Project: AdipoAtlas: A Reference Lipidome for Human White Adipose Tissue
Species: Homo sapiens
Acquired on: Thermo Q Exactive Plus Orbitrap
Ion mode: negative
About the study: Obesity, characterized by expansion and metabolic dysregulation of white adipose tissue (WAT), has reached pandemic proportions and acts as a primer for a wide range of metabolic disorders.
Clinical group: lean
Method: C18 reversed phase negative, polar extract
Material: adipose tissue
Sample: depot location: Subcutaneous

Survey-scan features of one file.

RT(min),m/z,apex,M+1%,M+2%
0.93,115.920,6.8e5,-,-
0.93,180.812,2.0e5,-,-
0.93,163.897,1.3e5,-,-
0.93,222.765,1.1e5,-,-
0.93,136.891,5.6e4,-,-
0.93,807.794,4.0e4,-,-
0.93,788.843,3.8e4,-,-
0.94,114.990,4.5e5,-,-
0.94,222.872,6.7e4,-,-
0.94,841.788,6.4e4,-,-
0.94,830.760,4.7e4,-,-
0.94,739.806,4.4e4,-,-
0.95,129.936,1.8e5,-,-
0.95,119.907,1.3e5,-,-
0.95,185.012,9.8e4,-,-
0.95,816.824,8.7e4,-,-
0.95,165.894,8.5e4,-,-
0.95,339.152,6.2e4,-,-
0.95,214.893,5.5e4,-,-
0.95,1113.736,4.1e4,-,-
0.96,286.861,3.5e5,-,-
0.96,288.858,3.2e5,-,-
0.96,136.862,2.8e5,-,-
0.96,146.906,2.2e5,-,-
0.96,422.836,1.6e5,-,-
0.96,140.986,1.2e5,-,-
0.96,368.871,1.0e5,-,-
0.96,162.912,9.5e4,-,-
0.96,908.776,9.5e4,55,71
0.96,136.877,8.8e4,-,-
0.96,694.785,8.4e4,-,-
0.96,778.814,7.2e4,-,-
0.96,163.087,7.0e4,-,-
0.96,383.178,5.8e4,-,-
0.96,121.904,4.9e4,-,-
0.96,676.833,4.7e4,-,-
0.96,947.784,4.7e4,88,-
0.96,150.886,4.5e4,-,-
0.96,845.802,3.7e4,-,-
0.97,364.877,9.6e5,5,67
0.97,432.865,9.2e5,6,62
0.97,500.852,9.0e5,10,56
0.97,568.839,7.9e5,9,65
0.97,119.947,7.0e5,-,-
0.97,230.900,6.6e5,-,-
0.97,714.843,6.3e5,16,37
0.97,333.938,5.4e5,-,-
0.97,197.963,5.4e5,-,-
0.97,636.827,4.6e5,-,-
0.97,172.941,3.8e5,-,-
0.97,704.814,3.7e5,14,49
0.97,782.830,3.7e5,31,31
0.97,146.966,3.7e5,-,-
0.97,401.925,3.5e5,-,-
0.97,469.912,3.3e5,-,-
0.97,157.872,3.0e5,-,-
0.97,323.909,2.7e5,-,-
0.97,638.824,2.7e5,-,-
0.97,188.935,2.7e5,-,-
0.97,158.959,2.6e5,-,-
0.97,121.944,2.4e5,-,-
0.97,148.904,2.3e5,-,-
0.97,391.896,2.2e5,-,-
0.97,300.884,2.2e5,-,-
0.97,492.820,2.1e5,-,-
0.97,490.823,2.0e5,-,-
0.97,354.849,2.0e5,-,-
0.97,840.789,1.9e5,-,-
0.97,772.801,1.9e5,34,84
0.97,558.811,1.8e5,-,-
0.97,560.808,1.7e5,-,-
0.97,918.805,1.7e5,26,30
0.97,527.871,1.6e5,-,-
0.97,356.846,1.6e5,-,-
0.97,628.795,1.4e5,-,-
0.97,626.798,1.4e5,-,-
0.97,220.871,1.3e5,-,-
0.97,255.922,1.3e5,-,-
0.97,218.874,1.3e5,-,-
0.97,182.810,1.3e5,-,-
0.97,673.875,1.2e5,-,-
0.97,842.786,1.2e5,-,-
0.97,160.915,1.2e5,-,-
0.97,220.907,1.2e5,-,-
0.97,595.858,1.2e5,-,-
0.97,696.782,1.1e5,-,-
0.97,224.951,9.5e4,-,-
0.97,196.010,9.3e4,-,-
0.97,174.898,9.2e4,-,-
0.97,157.963,9.0e4,-,-
0.97,224.763,9.0e4,-,-
0.97,504.846,9.0e4,-,-
0.97,313.880,8.8e4,-,-
0.97,276.832,8.6e4,-,-
0.97,138.875,8.5e4,-,-
0.97,110.976,8.3e4,-,-
0.97,140.968,8.1e4,-,-
0.97,978.760,7.5e4,-,-
0.97,243.062,7.5e4,-,-
0.97,562.805,7.4e4,-,-
0.97,494.817,7.2e4,-,-
0.97,762.773,7.1e4,-,-
0.97,381.867,7.0e4,-,-
0.97,885.810,6.9e4,-,-
0.97,630.792,6.5e4,-,-
0.97,663.846,6.5e4,-,-
0.97,358.843,6.3e4,-,-
0.97,201.821,6.0e4,-,-
0.97,427.204,5.7e4,-,-
0.97,114.934,5.7e4,-,-
0.97,199.823,5.6e4,-,-
0.97,526.855,5.5e4,-,-
0.97,744.821,5.4e4,-,-
0.97,155.035,5.2e4,-,-
0.97,380.955,5.0e4,-,-
0.97,207.073,4.7e4,-,-
0.97,148.950,4.7e4,-,-
0.97,407.153,4.6e4,-,-
0.97,164.002,4.4e4,-,-
0.97,310.920,4.3e4,-,-
0.97,124.007,4.3e4,-,-
0.97,187.934,4.3e4,-,-
0.97,743.822,4.2e4,-,-
0.97,270.751,4.0e4,-,-
0.97,585.830,3.8e4,-,-
0.98,317.951,9.0e5,35,-
0.98,135.031,7.2e5,-,-
0.98,265.950,3.4e5,-,-
0.98,224.803,3.3e5,-,-
0.98,537.900,2.2e5,-,-
0.98,459.884,1.8e5,-,-
0.98,216.861,1.7e5,-,-
0.98,132.049,1.5e5,-,-
0.98,203.018,1.5e5,-,-
0.98,424.833,1.4e5,-,-
0.98,128.035,1.4e5,-,-
0.98,139.007,1.2e5,-,-
0.98,319.101,1.2e5,-,-
0.98,986.792,1.2e5,-,-
0.98,232.897,1.1e5,-,-
0.98,290.855,1.1e5,-,-
0.98,124.991,1.0e5,-,-
0.98,152.083,9.5e4,-,-
0.98,787.845,9.3e4,-,-
0.98,198.049,9.2e4,-,-
0.98,572.833,9.1e4,-,-
0.98,211.018,9.1e4,-,-
0.98,325.906,9.1e4,-,-
0.98,101.933,8.8e4,-,-
0.98,811.809,8.4e4,82,-
0.98,604.871,8.3e4,-,-
0.98,436.859,7.8e4,-,-
0.98,832.757,7.8e4,-,-
0.98,393.893,7.6e4,-,-
0.98,976.763,7.6e4,-,-
0.98,352.866,7.1e4,-,-
0.98,748.836,7.0e4,-,-
0.98,764.770,6.9e4,-,-
0.98,103.976,6.9e4,-,-
0.98,278.829,6.7e4,-,-
0.98,461.881,6.7e4,-,-
0.98,332.922,6.6e4,-,-
0.98,166.964,6.2e4,-,-
0.98,1044.750,6.0e4,-,-
0.98,777.816,5.9e4,-,-
0.98,295.125,5.9e4,-,-
0.98,403.048,5.8e4,-,-
0.98,168.989,5.8e4,-,-
0.98,991.805,5.7e4,-,-
0.98,846.802,5.7e4,-,-
0.98,152.883,5.6e4,-,-
0.98,749.835,5.6e4,-,-
0.98,316.936,5.2e4,-,-
0.98,172.991,4.8e4,-,-
0.98,220.767,4.6e4,-,-
0.98,101.981,4.5e4,-,-
0.98,953.797,4.3e4,-,-
0.98,192.989,4.0e4,-,-
0.98,387.114,3.9e4,-,-
0.98,229.941,8.8e5,9,16
0.98,155.874,7.3e5,-,-
0.98,109.006,6.8e5,-,-
0.98,724.872,6.7e5,13,-
0.98,126.905,3.7e5,-,-
0.98,295.139,2.8e5,-,-
0.98,267.073,2.7e5,-,-
0.98,213.964,2.3e5,-,-
0.98,176.993,2.3e5,-,-
0.98,137.035,2.1e5,-,-
0.98,157.871,1.5e5,-,-
0.98,605.887,1.5e5,-,-
0.98,226.801,1.3e5,-,-
0.98,275.075,1.3e5,-,-
0.98,316.938,1.0e5,-,-
0.98,363.127,9.9e4,-,-
0.98,753.851,9.5e4,-,-
0.98,855.832,9.5e4,33,-
0.98,468.896,9.2e4,-,-
0.98,159.869,9.1e4,-,-
0.98,126.997,9.0e4,-,-
0.98,232.856,8.6e4,-,-
0.98,536.883,7.9e4,-,-
0.98,312.968,7.9e4,-,-
0.98,1054.779,7.8e4,-,-
0.98,282.881,7.1e4,-,-
0.98,190.931,6.0e4,-,-
0.98,710.827,5.9e4,-,-
0.98,199.007,5.8e4,-,-
0.98,225.061,5.8e4,-,-
0.98,427.218,5.7e4,-,-
0.98,248.003,5.4e4,-,-
0.98,297.928,5.1e4,-,-
0.98,264.934,4.9e4,-,-
0.98,244.980,4.8e4,-,-
0.98,187.061,4.4e4,-,-
0.98,458.867,4.4e4,-,-
0.98,914.789,4.3e4,-,-
0.98,343.062,3.6e4,-,-
0.99,118.963,3.0e5,-,-
0.99,226.995,2.4e5,-,-
0.99,850.818,2.4e5,-,-
0.99,231.048,1.2e5,-,-
0.99,271.006,1.1e5,-,-
0.99,852.815,9.2e4,-,-
0.99,197.043,9.1e4,-,-
0.99,164.071,7.6e4,-,-
0.99,218.859,6.6e4,-,-
0.99,322.904,5.9e4,-,-
0.99,143.035,5.5e4,-,-
0.99,350.868,4.7e4,-,-
0.99,471.244,4.5e4,-,-
1.00,207.087,3.5e5,12,-
1.00,163.061,2.3e5,-,-
1.00,339.166,1.7e5,-,-
1.00,383.192,1.1e5,-,-
1.00,335.061,1.0e5,-,-
1.00,793.862,8.6e4,-,-
1.00,400.909,7.2e4,-,-
1.00,685.863,7.1e4,-,-
1.00,884.811,6.9e4,-,-
1.00,227.006,6.3e4,-,-
1.00,1122.766,5.5e4,-,-
1.00,196.023,5.4e4,-,-
1.01,251.113,3.1e5,-,-
1.01,119.035,1.8e5,-,-
1.01,146.983,1.2e5,-,-
1.01,278.953,1.1e5,-,-
1.01,187.022,8.7e4,-,-
1.01,826.853,8.2e4,-,-
1.01,204.124,7.0e4,-,-
1.01,186.052,6.8e4,-,-
1.01,164.896,6.3e4,-,-
1.01,952.798,5.2e4,-,-
1.01,136.034,4.9e4,-,-
1.01,148.980,4.6e4,-,-
1.01,672.858,3.7e4,-,-
1.02,157.012,7.7e5,7,-
1.02,276.955,2.0e5,-,-
1.02,360.974,1.5e5,-,-
1.02,171.027,1.4e5,-,-
1.02,821.838,1.0e5,-,-
1.02,444.094,7.7e4,-,-
1.02,309.056,6.4e4,-,-
1.02,163.043,6.3e4,-,-
1.02,169.050,6.2e4,-,-
1.02,134.047,5.3e4,-,-
1.02,487.305,4.9e4,-,-
1.02,987.792,4.8e4,74,-
1.02,186.931,4.6e4,-,-
1.02,241.054,3.8e4,-,-
1.03,792.859,3.4e5,-,-
1.03,719.857,7.2e4,-,-
1.03,817.823,6.2e4,-,-
1.03,227.053,5.9e4,-,-
1.03,894.841,5.7e4,-,-
1.03,851.818,5.5e4,-,-
1.03,374.221,5.3e4,-,-
1.03,219.087,5.2e4,-,-
1.03,350.945,4.5e4,-,-
1.03,962.827,4.2e4,-,-
1.03,212.882,3.9e4,-,-
1.04,292.986,1.5e5,-,-
1.04,138.913,9.8e4,-,-
1.04,224.999,9.6e4,-,-
1.04,210.884,7.8e4,-,-
1.04,183.027,7.8e4,-,-
1.04,195.066,7.2e4,-,-
1.04,302.101,6.2e4,-,-
1.04,248.967,5.4e4,-,-
1.04,253.069,5.4e4,-,-
1.04,788.845,5.0e4,-,-
1.04,241.069,2.8e5,-,-
1.04,196.025,2.5e5,-,-
1.04,139.897,1.8e5,-,-
1.04,928.834,1.5e5,-,-
1.04,212.963,1.2e5,-,-
1.04,174.899,1.2e5,-,-
1.04,198.857,7.9e4,-,-
1.04,111.020,7.5e4,-,-
1.04,232.057,7.1e4,-,-
1.04,141.894,5.5e4,-,-
1.04,176.896,5.5e4,-,-
1.04,174.002,5.3e4,-,-
1.04,112.937,4.0e4,-,-
1.05,860.847,2.1e5,20,-
1.05,996.821,8.8e4,-,-
1.05,215.054,8.5e4,-,-
1.05,1064.808,8.1e4,-,-
1.05,142.996,7.9e4,-,-
1.05,889.826,7.6e4,-,-
1.05,923.820,5.8e4,-,-
1.05,218.848,5.0e4,-,-
1.05,1132.795,4.8e4,-,-
1.05,160.975,4.4e4,-,-
1.05,217.054,3.9e4,-,-
1.06,138.939,5.2e4,-,-
1.07,172.900,3.4e5,-,-
1.07,174.085,1.2e5,-,-
1.07,758.866,8.2e4,-,-
1.07,189.077,6.6e4,-,-
1.07,619.396,5.8e4,-,-
1.07,125.061,4.7e4,-,-
1.07,232.929,4.4e4,-,-
1.07,123.902,4.2e4,-,-
1.08,213.015,5.5e5,8,-
1.08,159.066,1.9e5,-,-
1.08,179.057,1.8e5,-,-
1.08,189.057,8.5e4,-,-
1.08,141.895,8.3e4,-,-
1.08,213.038,8.0e4,-,-
1.08,133.050,6.9e4,-,-
1.08,384.250,6.8e4,-,-
1.08,346.196,5.9e4,-,-
1.08,497.334,4.3e4,-,-
1.08,152.046,3.7e4,-,-
1.09,138.056,6.4e4,-,-
1.10,260.069,2.3e5,-,-
1.10,145.050,1.7e5,-,-
1.10,402.178,7.1e4,-,-
1.10,131.061,5.9e4,-,-
1.10,105.017,4.9e4,-,-
1.10,227.092,4.7e4,-,-
1.10,690.880,4.2e4,-,-
1.11,115.040,3.9e5,-,-
1.11,147.066,3.7e5,9,-
1.11,103.040,2.3e5,-,-
1.11,115.021,1.3e5,-,-
1.11,127.040,9.3e4,-,-
1.11,126.031,9.2e4,-,-
1.11,183.066,7.9e4,-,-
1.11,304.881,7.0e4,-,-
1.11,214.960,6.8e4,-,-
1.11,241.125,6.6e4,-,-
1.11,259.073,5.5e4,-,-
1.11,143.939,5.4e4,-,-
1.11,187.929,4.9e4,-,-
1.11,405.020,4.6e4,-,-
1.11,158.082,4.2e4,-,-
1.11,196.025,6.0e5,9,-
1.11,215.092,1.7e5,-,-
1.11,171.947,1.1e5,-,-
1.11,157.050,1.0e5,-,-
1.11,197.082,8.7e4,-,-
1.11,306.879,8.5e4,-,-
1.11,203.092,8.1e4,-,-
1.11,632.923,8.0e4,-,-
1.11,111.045,4.2e4,-,-
1.11,153.055,4.0e4,-,-
1.12,496.949,1.0e5,-,-
1.12,227.038,7.5e4,-,-
1.12,257.103,6.5e4,-,-
1.12,186.113,3.8e4,-,-
1.13,129.056,4.6e5,8,-
1.13,117.056,3.8e5,7,-
1.13,161.082,2.0e5,-,-
1.13,274.962,1.1e5,-,-
1.13,201.077,1.1e5,-,-
1.13,428.961,9.9e4,-,-
1.13,564.936,8.5e4,-,-
1.13,255.085,8.2e4,-,-
1.13,135.045,7.7e4,-,-
1.13,216.062,4.9e4,-,-
1.13,113.061,4.7e4,-,-
1.14,137.024,1.5e5,-,-
1.14,217.108,1.4e5,-,-
1.14,229.108,9.7e4,-,-
1.14,188.101,8.4e4,-,-
1.14,259.118,5.8e4,-,-
1.14,141.056,5.4e4,-,-
1.14,123.081,3.7e4,-,-
1.15,121.029,8.7e5,8,-
1.15,143.071,3.1e5,9,-
1.15,171.066,2.1e5,-,-
1.15,151.040,1.9e5,-,-
1.15,264.927,1.6e5,-,-
1.15,367.158,8.3e4,-,-
1.15,227.092,6.6e4,-,-
1.15,700.911,4.2e4,-,-
1.16,598.853,1.1e5,-,-
1.16,183.004,9.9e4,-,-
